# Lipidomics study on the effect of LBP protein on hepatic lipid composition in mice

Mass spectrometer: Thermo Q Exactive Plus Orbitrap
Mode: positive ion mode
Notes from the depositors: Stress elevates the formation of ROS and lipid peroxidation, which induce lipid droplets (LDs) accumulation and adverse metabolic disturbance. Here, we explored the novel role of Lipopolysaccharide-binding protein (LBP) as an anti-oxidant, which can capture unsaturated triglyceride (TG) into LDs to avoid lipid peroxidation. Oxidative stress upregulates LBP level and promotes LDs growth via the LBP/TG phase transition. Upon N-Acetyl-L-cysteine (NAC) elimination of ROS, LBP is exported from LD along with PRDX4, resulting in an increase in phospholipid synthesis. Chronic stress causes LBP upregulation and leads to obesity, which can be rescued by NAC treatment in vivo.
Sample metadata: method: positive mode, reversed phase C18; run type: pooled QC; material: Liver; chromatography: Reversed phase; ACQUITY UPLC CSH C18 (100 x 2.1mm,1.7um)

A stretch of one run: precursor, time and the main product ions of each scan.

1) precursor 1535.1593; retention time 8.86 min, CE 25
[
833.5913 [2]
832.5879 [7]
704.5807 [1]
703.5774 [4]
198.0898 [1]
185.0771 [3]
184.0739 [100]
125.0004 [2]
104.1078 [2]
86.0973 [4]
]

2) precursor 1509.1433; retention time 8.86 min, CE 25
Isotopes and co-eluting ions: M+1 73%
[
1509.1398 [2]
989.6406 [1]
806.5723 [9]
703.5779 [5]
198.0899 [1]
184.0740 [100]
125.0004 [2]
104.1077 [2]
86.0973 [4]
]

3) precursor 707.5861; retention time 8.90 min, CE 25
[
186.0783 [2]
185.0775 [17]
184.0741 [100]
125.0005 [2]
86.0974 [3]
]

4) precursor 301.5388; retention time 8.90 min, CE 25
[
185.1700 [85]
144.8722 [89]
109.1019 [100]
]

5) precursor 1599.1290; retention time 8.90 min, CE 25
[
807.5755 [5]
806.5724 [20]
185.0773 [2]
184.0740 [100]
125.0005 [2]
86.0973 [4]
]

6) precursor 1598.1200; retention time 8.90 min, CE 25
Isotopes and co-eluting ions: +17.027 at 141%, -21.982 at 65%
[
833.5927 [1]
832.5920 [1]
806.5725 [25]
651.5380 [2]
621.4918 [1]
184.0740 [100]
125.0002 [1]
86.0973 [3]
]

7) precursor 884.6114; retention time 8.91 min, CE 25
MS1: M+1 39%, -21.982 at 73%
[
884.6096 [100]
722.5591 [1]
262.0521 [2]
221.1686 [1]
221.1411 [1]
207.9988 [1]
184.0741 [33]
125.0005 [1]
86.0973 [2]
]

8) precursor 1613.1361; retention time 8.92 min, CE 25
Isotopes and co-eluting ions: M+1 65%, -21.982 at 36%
[
807.5762 [4]
806.5728 [16]
198.0898 [2]
185.0775 [2]
184.0741 [100]
125.0005 [2]
104.1079 [1]
86.0973 [5]
]

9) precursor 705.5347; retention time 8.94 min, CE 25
[
576.5078 [4]
186.0785 [12]
185.0775 [29]
184.0741 [100]
125.0003 [2]
86.0974 [4]
]

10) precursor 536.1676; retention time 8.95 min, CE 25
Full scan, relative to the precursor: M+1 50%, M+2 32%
[
519.1403 [1]
503.1095 [11]
415.0382 [28]
359.0297 [13]
355.0712 [1]
344.9769 [11]
341.0193 [1]
299.0627 [100]
297.0829 [2]
281.0518 [10]
239.0958 [8]
225.0437 [1]
223.0643 [5]
221.0855 [2]
167.0561 [20]
149.0454 [12]
91.0581 [2]
]

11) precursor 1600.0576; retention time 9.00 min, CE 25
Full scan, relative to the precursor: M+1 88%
[
835.6052 [2]
834.5972 [2]
782.5727 [6]
764.5282 [2]
651.5375 [6]
623.5060 [100]
385.2751 [1]
354.2786 [1]
313.2750 [2]
239.2377 [2]
185.0779 [2]
184.0741 [50]
155.8688 [1]
133.1020 [1]
131.0863 [1]
119.0860 [1]
117.0704 [1]
109.1024 [1]
105.0705 [1]
95.0864 [2]
93.0707 [1]
91.0551 [2]
86.0974 [2]
81.0709 [2]
]

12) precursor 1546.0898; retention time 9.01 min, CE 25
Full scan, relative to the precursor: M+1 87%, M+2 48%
[
782.5719 [28]
184.0740 [100]
125.0004 [1]
86.0973 [2]
]

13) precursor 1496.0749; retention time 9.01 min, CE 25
[
733.5593 [6]
732.5560 [21]
185.0771 [3]
184.0739 [100]
125.0004 [2]
86.0973 [3]
]

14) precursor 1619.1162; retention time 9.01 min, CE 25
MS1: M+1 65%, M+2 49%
[
835.6061 [1]
783.5762 [4]
782.5724 [12]
732.5569 [6]
185.0774 [5]
184.0740 [100]
125.0004 [2]
86.0973 [3]
]

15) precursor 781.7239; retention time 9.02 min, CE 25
[
276.9308 [6]
185.0788 [9]
184.0744 [100]
127.0816 [7]
110.9234 [6]
]

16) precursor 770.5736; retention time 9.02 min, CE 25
[
770.5718 [5]
184.0740 [100]
125.0005 [2]
86.0973 [4]
]

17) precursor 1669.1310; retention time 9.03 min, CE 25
[
782.5716 [22]
184.0739 [100]
125.0004 [1]
86.0973 [3]
]

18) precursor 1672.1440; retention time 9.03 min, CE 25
[
784.5783 [6]
783.5753 [10]
782.5720 [6]
186.0781 [2]
185.0771 [12]
184.0739 [100]
125.0004 [2]
86.0973 [3]
]

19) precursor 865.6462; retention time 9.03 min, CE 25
[
623.6296 [1]
623.5059 [100]
605.5435 [2]
354.2809 [2]
313.2746 [3]
239.2383 [1]
155.8700 [1]
145.1022 [1]
131.0863 [2]
117.0705 [1]
102.1285 [88]
95.0862 [3]
93.0708 [1]
91.0551 [2]
81.0708 [2]
79.0553 [1]
]

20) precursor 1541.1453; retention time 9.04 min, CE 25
[
1541.1371 [2]
783.5752 [3]
782.5722 [9]
759.5753 [2]
758.5724 [9]
198.0898 [2]
185.0773 [3]
184.0740 [100]
125.0005 [2]
86.0973 [4]
]

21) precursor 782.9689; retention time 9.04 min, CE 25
[
184.0740 [100]
125.0005 [3]
86.0973 [5]
]

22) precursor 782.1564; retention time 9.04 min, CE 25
[
274.1516 [2]
199.1928 [2]
184.0740 [100]
101.8528 [2]
]

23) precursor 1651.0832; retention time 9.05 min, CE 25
[
764.5269 [2]
623.5056 [100]
385.2747 [1]
354.2797 [1]
313.2746 [3]
239.2375 [2]
155.8688 [1]
131.0861 [1]
119.0863 [1]
117.0706 [1]
109.1020 [1]
105.0707 [1]
95.0864 [2]
93.0707 [1]
91.0551 [2]
81.0707 [2]
79.0551 [1]
]

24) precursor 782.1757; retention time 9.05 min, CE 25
[
528.0223 [4]
192.0062 [4]
184.0740 [100]
168.1662 [3]
86.0971 [4]
]

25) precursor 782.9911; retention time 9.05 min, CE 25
[
184.0740 [100]
125.0004 [3]
86.0973 [6]
]

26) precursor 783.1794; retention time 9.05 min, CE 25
[
184.0739 [100]
125.0004 [2]
86.0973 [5]
]

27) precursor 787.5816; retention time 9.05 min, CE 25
[
787.5814 [9]
744.4673 [9]
664.5004 [2]
646.6145 [2]
646.4924 [26]
624.5089 [4]
188.0830 [7]
187.0817 [23]
186.0785 [72]
186.0580 [1]
185.0776 [58]
184.0740 [100]
164.0091 [8]
127.0049 [2]
125.0004 [4]
120.9670 [5]
104.1073 [1]
87.1007 [4]
86.0973 [8]
]

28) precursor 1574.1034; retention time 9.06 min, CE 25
[
809.5912 [10]
808.5876 [9]
783.5746 [2]
782.5723 [2]
185.0773 [7]
184.0740 [100]
125.0005 [2]
86.0973 [4]
]

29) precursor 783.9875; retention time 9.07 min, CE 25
[
185.0775 [14]
184.0740 [100]
125.0005 [2]
86.0973 [4]
]

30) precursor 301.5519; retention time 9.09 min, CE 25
[
301.5544 [100]
274.4319 [12]
225.4979 [14]
206.9797 [15]
150.1811 [13]
]

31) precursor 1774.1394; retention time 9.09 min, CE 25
[
627.5372 [100]
395.3177 [2]
341.3060 [48]
269.2268 [3]
267.2693 [2]
203.1802 [6]
171.1181 [2]
156.8766 [1]
147.1169 [2]
137.1326 [1]
133.1019 [3]
131.0863 [2]
123.1174 [2]
121.1014 [1]
119.0863 [4]
117.0702 [1]
111.1171 [1]
109.1017 [3]
107.0860 [1]
105.0706 [3]
97.1020 [3]
95.0863 [5]
93.0707 [2]
91.0551 [3]
85.1020 [2]
83.0859 [1]
81.0706 [4]
79.0547 [1]
]

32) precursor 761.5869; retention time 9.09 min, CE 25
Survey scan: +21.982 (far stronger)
[
761.5807 [8]
187.0817 [3]
186.0783 [26]
185.0773 [36]
184.0740 [100]
125.0004 [3]
87.1005 [2]
86.0973 [6]
]

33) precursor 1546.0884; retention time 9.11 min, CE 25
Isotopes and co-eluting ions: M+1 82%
[
782.5719 [28]
184.0740 [100]
125.0005 [1]
86.0973 [2]
]

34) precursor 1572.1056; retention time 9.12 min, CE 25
[
809.5910 [2]
808.5873 [10]
783.5750 [2]
782.5718 [8]
185.0771 [2]
184.0739 [100]
125.0004 [2]
86.0973 [3]
]

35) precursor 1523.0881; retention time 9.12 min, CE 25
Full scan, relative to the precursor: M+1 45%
[
759.5752 [5]
758.5720 [17]
732.5564 [4]
185.0772 [3]
184.0739 [100]
125.0004 [2]
86.0973 [3]
]

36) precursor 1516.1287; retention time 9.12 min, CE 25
[
1516.1277 [2]
783.5749 [6]
782.5714 [5]
758.5720 [5]
733.5598 [5]
732.5564 [5]
624.5084 [1]
198.0897 [2]
185.0773 [6]
184.0739 [100]
125.0004 [2]
104.1078 [1]
86.0973 [4]
]

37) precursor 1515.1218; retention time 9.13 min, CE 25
[
1515.1201 [2]
783.5768 [3]
782.5718 [9]
733.5607 [3]
732.5564 [10]
624.5085 [2]
623.5066 [2]
198.0898 [2]
185.0774 [3]
184.0739 [100]
125.0004 [2]
86.0973 [4]
]

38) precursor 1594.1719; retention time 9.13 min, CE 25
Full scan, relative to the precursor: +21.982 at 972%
[
830.5703 [1]
811.5967 [2]
810.5941 [5]
809.5909 [4]
808.5883 [2]
804.5543 [1]
785.5814 [2]
784.5785 [5]
783.5752 [4]
782.5723 [2]
198.0898 [2]
186.0781 [6]
185.0770 [16]
184.0739 [100]
125.0004 [2]
104.1077 [1]
86.0973 [5]
]

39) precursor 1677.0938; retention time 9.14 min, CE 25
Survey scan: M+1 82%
[
790.5420 [2]
649.5209 [100]
385.2747 [1]
354.2807 [2]
339.2904 [3]
265.2531 [2]
184.0741 [3]
162.3723 [1]
135.1173 [1]
131.0859 [1]
121.1020 [2]
119.0862 [1]
109.1019 [1]
107.0864 [1]
105.0708 [1]
95.0863 [2]
93.0707 [2]
91.0550 [2]
83.0864 [1]
81.0708 [2]
79.0550 [1]
]

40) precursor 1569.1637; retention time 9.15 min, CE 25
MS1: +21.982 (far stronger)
[
810.5941 [4]
809.5905 [5]
808.5875 [3]
760.5784 [3]
759.5750 [5]
758.5718 [3]
198.0896 [2]
186.0780 [3]
185.0771 [13]
184.0739 [100]
125.0003 [2]
86.0973 [4]
]
